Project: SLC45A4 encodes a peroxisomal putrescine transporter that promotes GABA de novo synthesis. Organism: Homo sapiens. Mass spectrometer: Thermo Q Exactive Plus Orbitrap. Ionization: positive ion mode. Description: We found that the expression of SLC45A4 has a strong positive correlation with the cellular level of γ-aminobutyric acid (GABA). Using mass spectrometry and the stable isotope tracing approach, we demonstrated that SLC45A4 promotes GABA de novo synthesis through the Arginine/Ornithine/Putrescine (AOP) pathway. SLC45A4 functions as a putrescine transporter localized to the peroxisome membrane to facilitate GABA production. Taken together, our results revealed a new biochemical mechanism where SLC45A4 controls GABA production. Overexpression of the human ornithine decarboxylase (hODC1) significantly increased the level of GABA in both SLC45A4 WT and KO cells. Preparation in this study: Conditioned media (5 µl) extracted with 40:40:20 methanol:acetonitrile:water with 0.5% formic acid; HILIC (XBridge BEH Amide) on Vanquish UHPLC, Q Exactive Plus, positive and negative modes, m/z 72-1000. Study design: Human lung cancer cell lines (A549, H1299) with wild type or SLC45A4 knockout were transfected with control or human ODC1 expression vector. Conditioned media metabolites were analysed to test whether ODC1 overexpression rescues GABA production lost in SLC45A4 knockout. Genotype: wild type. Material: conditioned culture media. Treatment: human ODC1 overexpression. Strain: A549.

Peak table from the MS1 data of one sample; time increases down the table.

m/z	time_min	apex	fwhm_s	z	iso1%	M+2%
181.122	17.03	3.9e4	5	-	-	-
227.089	17.03	3.9e4	15	-	-	-
211.096	17.04	5.7e4	2	-	-	-
151.087	17.04	4.7e4	8	-	-	-
231.084	17.04	3.8e4	3	-	-	-
99.081	17.06	4.1e4	21	-	-	-
131.082	17.06	4.7e4	67	-	-	-
191.103	17.07	3.8e4	3	-	-	-
78.119	17.08	1.2e5	40	-	-	-
94.139	17.08	6.1e4	39	-	-	-
211.096	17.09	5.4e4	3	-	-	-
194.139	17.09	3.9e4	4	-	-	-
174.149	17.09	5.3e4	160	-	-	-
107.967	17.09	4.5e4	21	-	-	-
125.096	17.09	3.8e4	2	-	-	-
407.262	17.10	3.8e4	3	-	-	-
606.370	17.11	4.9e4	5	-	-	-
414.270	17.11	4.6e4	16	-	-	-
95.145	17.12	9.5e4	33	-	-	-
180.095	17.12	5.9e4	205	-	-	-
266.160	17.12	4.9e4	39	-	-	-
344.207	17.12	4.3e4	14	-	-	-
503.330	17.12	4.2e4	8	-	-	-
211.095	17.13	5.4e4	20	-	-	-
139.075	17.13	4.0e4	18	-	-	-
247.034	17.13	3.9e4	6	-	-	-
186.995	17.14	5.2e4	58	-	-	-
124.040	17.14	4.2e4	9	-	-	-
354.264	17.14	3.8e4	7	-	-	-
100.087	17.15	4.7e4	44	-	-	-
214.983	17.15	4.0e4	2	-	-	-
222.170	17.16	4.4e4	9	-	-	-
187.144	17.16	4.3e4	26	-	-	-
437.792	17.16	4.1e4	4	-	-	-
212.128	17.16	4.0e4	16	-	-	-
429.275	17.16	3.8e4	5	-	-	-
169.127	17.17	1.1e5	405	-	-	-
197.089	17.17	6.5e4	102	-	-	-
173.129	17.18	3.8e4	30	-	-	-
197.121	17.18	9.7e4	484	-	-	-
126.066	17.18	3.8e4	7	-	-	-
259.115	17.19	5.1e4	88	-	-	-
142.939	17.21	4.7e4	90	-	-	-
181.122	17.21	3.8e4	3	-	-	-
151.087	17.23	4.3e4	6	-	-	-
451.288	17.24	4.2e4	6	-	-	-
141.091	17.25	4.3e4	16	-	-	-
207.086	17.28	4.8e4	42	-	-	-
503.330	17.28	4.3e4	4	-	-	-
211.133	17.28	3.9e4	3	-	-	-
606.369	17.28	4.3e4	3	-	-	-
214.180	17.28	3.9e4	2	-	-	-
201.073	17.30	5.6e4	112	-	-	-
351.178	17.30	4.4e4	48	-	-	-
166.052	17.31	4.6e4	18	-	-	-
191.103	17.32	4.1e4	21	-	-	-
180.159	17.32	3.9e4	15	-	-	-
159.076	17.35	3.8e4	8	-	-	-
372.259	17.36	5.7e4	215	-	-	-
327.201	17.36	4.6e4	25	-	-	-
371.316	17.36	4.6e4	2	-	-	-
199.046	17.36	4.1e4	19	-	-	-
222.170	17.36	3.8e4	8	-	-	-
249.073	17.37	4.2e4	5	-	-	-
255.120	17.37	4.2e4	15	-	-	-
187.144	17.37	3.8e4	4	-	-	-
206.129	17.38	4.2e4	32	-	-	-
268.176	17.38	4.0e4	9	-	-	-
228.144	17.38	1.0e5	179	-	-	-
120.102	17.38	4.5e4	53	-	-	-
261.131	17.39	4.0e4	12	-	-	-
205.107	17.40	4.2e4	42	-	-	-
231.084	17.40	4.0e4	21	-	-	-
144.928	17.41	7.8e4	76	-	-	-
99.081	17.41	4.2e4	15	-	-	-
407.262	17.41	5.0e4	12	-	-	-
241.105	17.41	4.8e4	96	-	-	-
446.260	17.41	3.8e4	3	-	-	-
302.196	17.42	4.0e4	8	-	-	-
163.097	17.42	4.0e4	10	-	-	-
211.096	17.43	5.3e4	21	-	-	-
280.175	17.43	4.0e4	3	-	-	-
388.342	17.43	3.9e4	2	-	-	-
473.301	17.44	4.7e4	10	-	-	-
253.044	17.44	3.8e4	6	-	-	-
429.275	17.44	4.5e4	13	-	-	-
344.207	17.44	4.4e4	48	-	-	-
222.170	17.45	3.8e4	4	-	-	-
166.052	17.46	4.5e4	28	-	-	-
227.175	17.46	4.2e4	19	-	-	-
399.249	17.46	4.3e4	6	-	-	-
183.062	17.46	4.2e4	19	-	-	-
354.264	17.46	3.8e4	21	-	-	-
184.097	17.47	3.9e4	6	-	-	-
190.107	17.47	3.8e4	2	-	-	-
247.004	17.47	6.5e4	93	-	-	-
282.118	17.47	5.3e4	180	-	-	-
606.369	17.47	4.0e4	8	-	-	-
202.107	17.47	3.8e4	6	-	-	-
123.117	17.47	3.8e4	7	-	-	-
134.118	17.48	4.7e4	54	-	-	-
214.983	17.48	4.6e4	22	-	-	-
433.284	17.51	4.8e4	34	-	-	-
266.160	17.51	3.9e4	5	-	-	-
98.072	17.52	3.9e4	12	-	-	-
211.095	17.52	5.0e4	15	-	-	-
153.103	17.52	4.0e4	8	-	-	-
399.249	17.52	3.8e4	2	-	-	-
244.166	17.53	7.2e4	69	-	-	-
395.239	17.53	4.2e4	3	-	-	-
429.275	17.53	4.2e4	3	-	-	-
108.081	17.53	4.2e4	4	-	-	-
222.149	17.53	3.8e4	5	-	-	-
231.084	17.54	4.1e4	20	-	-	-
244.227	17.55	4.4e4	19	-	-	-
316.197	17.57	1.8e5	177	-	-	-
448.276	17.57	4.1e4	10	-	-	-
126.055	17.57	4.1e4	16	-	-	-
183.113	17.57	3.8e4	3	-	-	-
218.139	17.57	3.8e4	2	-	-	-
592.390	17.59	9.4e4	176	-	-	-
219.110	17.59	3.8e4	9	-	-	-
132.066	17.59	4.2e4	15	-	-	-
354.264	17.59	3.9e4	4	-	-	-
112.112	17.59	3.8e4	5	-	-	-
415.278	17.61	1.1e5	165	2	37	-
237.164	17.61	4.1e4	2	-	-	-
214.983	17.61	4.0e4	5	-	-	-
451.288	17.62	5.1e4	19	-	-	-
261.131	17.62	4.1e4	4	-	-	-
257.179	17.62	9.2e4	369	-	-	-
724.469	17.62	4.4e4	34	-	-	-
437.792	17.62	3.9e4	6	-	-	-
227.139	17.63	1.4e5	237	-	-	-
225.110	17.63	4.4e4	25	-	-	-
191.103	17.63	4.1e4	9	-	-	-
280.954	17.63	3.8e4	6	-	-	-
206.028	17.63	5.6e4	90	-	-	-
222.005	17.63	4.7e4	48	-	-	-
429.275	17.63	4.5e4	5	-	-	-
141.091	17.63	4.3e4	9	-	-	-
94.066	17.64	4.0e4	5	-	-	-
281.159	17.64	3.8e4	12	-	-	-
200.023	17.66	5.2e4	93	-	-	-
116.090	17.66	8.7e4	71	-	-	-
184.889	17.66	4.3e4	46	-	-	-
183.113	17.67	3.8e4	4	-	-	-
99.081	17.69	4.4e4	20	-	-	-
503.330	17.71	5.5e4	25	-	-	-
327.201	17.71	4.1e4	8	-	-	-
180.087	17.71	4.0e4	9	-	-	-
213.153	17.72	6.0e4	314	-	-	-
255.120	17.72	3.8e4	13	-	-	-
186.953	17.72	3.8e4	3	-	-	-
606.370	17.73	4.6e4	17	-	-	-
143.082	17.73	3.9e4	9	-	-	-
249.073	17.74	4.2e4	7	-	-	-
261.131	17.74	4.6e4	7	-	-	-
182.139	17.74	4.4e4	49	-	-	-
255.207	17.74	3.8e4	3	-	-	-
246.170	17.74	3.8e4	4	-	-	-
326.217	17.75	6.4e4	175	-	-	-
222.062	17.75	4.8e4	17	-	-	-
302.269	17.75	6.1e4	41	-	-	-
153.103	17.75	4.2e4	3	-	-	-
433.284	17.75	4.0e4	8	-	-	-
216.160	17.75	4.0e4	12	-	-	-
504.338	17.76	1.1e5	281	-	-	-
520.333	17.76	7.5e4	316	-	-	-
370.244	17.76	5.9e4	191	-	-	-
233.100	17.77	4.7e4	112	-	-	-
211.096	17.77	5.9e4	16	-	-	-
194.139	17.77	3.9e4	25	-	-	-
207.123	17.77	3.8e4	4	-	-	-
186.149	17.78	4.1e4	140	-	-	-
393.265	17.80	9.5e4	162	-	-	-
229.199	17.80	4.6e4	7	-	-	-
211.133	17.80	3.9e4	7	-	-	-
253.044	17.80	3.9e4	3	-	-	-
373.176	17.80	3.8e4	5	-	-	-
416.286	17.81	1.0e5	180	-	-	-
237.144	17.81	8.8e4	631	-	-	-
335.181	17.81	4.7e4	22	-	-	-
255.207	17.81	4.4e4	13	-	-	-
141.091	17.81	4.2e4	14	-	-	-
268.176	17.81	4.0e4	51	-	-	-
301.141	17.81	3.8e4	3	-	-	-
228.150	17.81	5.7e4	64	-	-	-
130.123	17.81	4.0e4	6	-	-	-
100.087	17.81	3.8e4	2	-	-	-
264.253	17.82	7.2e4	30	-	-	-
222.149	17.82	5.0e4	42	-	-	-
266.160	17.82	4.1e4	17	-	-	-
226.180	17.82	1.8e5	328	-	-	-
247.227	17.82	7.6e4	26	-	-	-
276.196	17.82	4.6e4	23	-	-	-
206.129	17.82	4.2e4	12	-	-	-
184.133	17.83	6.1e4	211	-	-	-
272.258	17.83	5.5e4	28	-	-	-
180.159	17.83	4.3e4	34	-	-	-
109.076	17.83	4.2e4	9	-	-	-
240.196	17.84	4.9e4	40	-	-	-
503.330	17.84	4.4e4	5	-	-	-
222.170	17.84	4.1e4	5	-	-	-
213.149	17.84	4.0e4	5	-	-	-
211.097	17.84	6.3e4	16	-	-	-
123.117	17.84	4.5e4	126	-	-	-
160.097	17.84	4.1e4	9	-	-	-
188.092	17.85	3.8e4	6	-	-	-
194.139	17.86	4.0e4	3	-	-	-
126.092	17.87	3.9e4	5	-	-	-
181.122	17.87	3.8e4	13	-	-	-
227.212	17.87	6.4e4	27	-	-	-
250.179	17.87	4.0e4	23	-	-	-
196.133	17.88	5.1e4	56	-	-	-
278.212	17.88	5.0e4	109	-	-	-
365.136	17.88	1.6e5	72	-	-	-
304.285	17.88	1.1e5	90	-	-	-
406.280	17.88	1.0e5	73	-	-	-
239.164	17.88	4.4e4	15	-	-	-
179.128	17.88	4.1e4	55	-	-	-
564.359	17.88	3.8e4	11	-	-	-
230.248	17.89	1.2e5	23	-	-	-
240.180	17.89	6.3e4	187	-	-	-
433.284	17.89	5.0e4	8	-	-	-
399.178	17.89	4.9e4	80	-	-	-
142.086	17.89	4.5e4	12	-	-	-
518.317	17.89	4.4e4	11	-	-	-
143.082	17.89	4.0e4	16	-	-	-
189.073	17.90	2.1e5	136	-	-	-
181.134	17.90	5.3e4	185	-	-	-
402.358	17.90	5.1e4	6	-	-	-
162.091	17.90	5.1e4	33	-	-	-
191.164	17.90	4.0e4	217	-	-	-
429.369	17.90	3.8e4	4	-	-	-
150.113	17.90	3.8e4	3	-	-	-
261.110	17.91	2.0e5	73	-	-	-
163.133	17.91	1.9e5	226	-	-	-
413.266	17.91	8.8e4	7	-	-	-
355.233	17.91	7.2e4	176	-	-	-
416.374	17.91	6.8e4	12	-	-	-
414.270	17.91	6.3e4	46	-	-	-
216.160	17.91	4.3e4	7	-	-	-
267.180	17.91	1.1e5	209	-	-	-
256.154	17.91	7.3e4	151	-	-	-
289.293	17.91	4.9e4	10	-	-	-
214.180	17.91	4.6e4	35	-	-	-
354.264	17.91	3.9e4	6	-	-	-
169.086	17.92	3.9e4	7	-	-	-
107.967	17.92	5.3e4	46	-	-	-
228.159	17.92	4.3e4	25	-	-	-
209.154	17.92	4.2e4	8	-	-	-
384.326	17.94	6.1e4	9	-	-	-
182.118	17.94	1.5e5	503	-	-	-
392.264	17.94	9.0e4	73	-	-	-
128.107	17.94	4.2e4	197	-	-	-
139.095	17.95	4.2e4	40	-	-	-
151.123	17.95	4.0e4	228	-	-	-
94.066	17.95	3.9e4	6	-	-	-
191.092	17.95	3.8e4	5	-	-	-
227.175	17.95	5.1e4	66	-	-	-
139.075	17.95	4.3e4	19	-	-	-
209.173	17.95	3.9e4	33	-	-	-
298.150	17.95	3.8e4	5	-	-	-
158.097	17.95	3.8e4	2	-	-	-
170.118	17.96	1.8e5	409	-	-	-
442.301	17.96	4.6e4	6	-	-	-
126.092	17.96	4.3e4	4	-	-	-
233.079	17.98	9.0e4	39	-	-	-
180.138	17.98	4.8e4	63	-	-	-
267.195	17.98	3.9e4	23	-	-	-
441.298	17.98	1.7e5	8	-	-	-
214.144	17.98	7.6e4	179	-	-	-
240.884	17.98	4.6e4	32	-	-	-
108.081	17.98	4.5e4	32	-	-	-
112.112	17.98	4.3e4	157	-	-	-
180.102	17.99	8.7e4	239	-	-	-
195.186	17.99	3.9e4	8	-	-	-
488.395	18.00	2.0e5	8	1	32	-
477.369	18.00	6.3e4	8	-	-	-
150.091	18.00	5.7e4	119	-	-	-
493.350	18.00	5.0e4	4	-	-	-
181.122	18.00	4.6e4	3	-	-	-
151.087	18.00	5.5e4	47	-	-	-
142.123	18.01	4.4e4	173	-	-	-
194.139	18.01	4.7e4	23	-	-	-
337.105	18.03	1.6e5	102	-	-	-
198.149	18.03	1.1e5	52	-	-	-
203.934	18.03	4.5e4	6	-	-	-
130.123	18.03	4.4e4	54	-	-	-
296.170	18.03	3.9e4	41	-	-	-
244.227	18.04	5.8e4	44	-	-	-
284.331	18.04	5.6e4	8	-	-	-
239.164	18.04	3.8e4	3	-	-	-
156.138	18.05	1.5e5	247	-	-	-
123.092	18.05	5.0e4	36	-	-	-
142.086	18.05	3.8e4	5	-	-	-
384.208	18.06	2.1e5	102	-	-	-
425.363	18.06	4.2e4	7	-	-	-
158.097	18.07	3.9e4	18	-	-	-
154.123	18.08	7.5e4	85	-	-	-
447.347	18.09	1.9e5	9	1	28	-
172.170	18.09	4.0e4	200	-	-	-
244.264	18.09	9.8e4	17	-	-	-
469.329	18.09	5.7e4	8	-	-	-
186.953	18.09	4.0e4	34	-	-	-
203.934	18.10	3.8e4	8	-	-	-
219.174	18.15	5.9e4	30	-	-	-
197.968	18.15	5.0e4	66	-	-	-
200.201	18.20	6.3e4	39	-	-	-
163.983	18.20	4.9e4	40	-	-	-
214.253	18.21	4.9e4	21	-	-	-
299.110	18.25	9.5e4	87	-	-	-
368.425	18.27	6.8e4	21	-	-	-
269.979	18.28	3.8e4	39	-	-	-
610.184	18.29	6.9e4	10	-	-	-
611.185	18.31	3.8e4	8	-	-	-
663.453	18.35	1.4e5	12	-	-	-
682.487	18.35	5.4e4	10	-	-	-
721.507	18.38	1.4e5	12	1	49	-
664.457	18.38	6.8e4	12	-	-	-
158.190	18.41	5.2e4	42	-	-	-
685.204	18.44	8.1e4	13	-	-	-
686.201	18.45	6.4e4	13	1	49	-
202.180	18.46	1.7e5	169	-	-	-
684.203	18.46	1.3e5	12	-	-	-
624.236	18.53	4.0e4	12	-	-	-
649.465	18.63	6.7e4	11	-	-	-
759.222	18.63	1.3e5	14	1	76	40
628.375	18.63	7.9e4	14	-	-	-
390.046	18.63	3.9e4	204	-	-	-
758.222	18.65	1.7e5	15	-	-	-
357.096	18.66	4.4e4	159	-	-	-
276.196	18.66	3.9e4	91	-	-	-
144.138	18.68	3.9e4	82	-	-	-
698.255	18.73	1.5e5	15	1	64	53
325.212	18.77	3.9e4	127	-	-	-
257.190	18.78	4.3e4	93	-	-	-
204.102	18.80	4.3e4	158	-	-	-
294.206	18.81	1.2e5	159	-	-	-
291.253	18.84	4.0e4	150	-	-	-
834.239	18.85	6.2e4	23	-	-	-
396.128	18.85	4.8e4	117	-	-	-
833.241	18.87	7.6e4	24	-	-	-
182.190	18.91	1.1e5	59	-	-	-
256.263	18.91	9.9e4	119	-	-	-
161.046	18.91	3.8e4	128	-	-	-
832.240	18.92	8.6e4	23	-	-	-
179.128	18.96	4.0e4	60	-	-	-
243.064	18.98	7.5e4	142	-	-	-
240.087	19.04	7.1e4	164	-	-	-
199.073	19.05	9.3e4	184	-	-	-
226.055	19.05	6.7e4	174	-	-	-
228.071	19.05	6.0e4	153	-	-	-
470.155	19.05	4.6e4	129	-	-	-
144.175	19.06	8.2e4	127	-	-	-
195.113	19.06	9.2e4	177	-	-	-
772.274	19.06	7.5e4	25	-	-	-
180.982	19.06	4.5e4	158	-	-	-
130.123	19.06	3.9e4	81	-	-	-
103.087	19.07	1.0e5	156	-	-	-
774.272	19.07	4.3e4	29	-	-	-
250.180	19.07	3.9e4	137	-	-	-
302.090	19.08	4.8e4	157	-	-	-
210.041	19.11	9.2e4	170	-	-	-
773.274	19.11	5.6e4	32	-	-	-
209.013	19.11	5.1e4	147	-	-	-
253.191	19.11	3.8e4	110	-	-	-
237.159	19.13	6.3e4	83	-	-	-
191.128	19.13	4.2e4	238	-	-	-
179.118	19.15	5.1e4	191	-	-	-
195.149	19.17	4.9e4	178	-	-	-
216.979	19.18	4.1e4	101	-	-	-
287.100	19.19	1.2e5	189	-	-	-
219.174	19.19	3.9e4	138	-	-	-
284.295	19.20	6.3e4	97	-	-	-
222.062	19.21	4.3e4	176	-	-	-
186.185	19.22	5.3e4	179	-	-	-
216.099	19.23	4.3e4	163	-	-	-
240.196	19.24	4.4e4	177	-	-	-
84.056	19.27	3.9e4	56	-	-	-
368.064	19.30	4.5e4	161	-	-	-
468.139	19.35	4.0e4	66	-	-	-
198.062	19.37	5.0e4	106	-	-	-
217.083	19.37	4.7e4	173	-	-	-
326.196	19.37	4.7e4	142	-	-	-
241.095	19.41	6.8e4	165	-	-	-
158.056	19.42	6.0e4	121	-	-	-
200.057	19.43	4.8e4	165	-	-	-
179.056	19.44	3.8e4	132	-	-	-
160.062	19.45	1.3e5	151	-	-	-
214.036	19.45	4.4e4	176	-	-	-
226.144	19.47	4.5e4	142	-	-	-
252.181	19.47	3.9e4	214	-	-	-
115.095	19.56	5.9e4	308	-	-	-
381.117	19.56	4.1e4	133	-	-	-
474.291	19.60	3.8e4	13	-	-	-
158.190	19.63	4.9e4	124	-	-	-
386.074	19.63	4.8e4	147	-	-	-
344.207	19.63	4.3e4	132	-	-	-
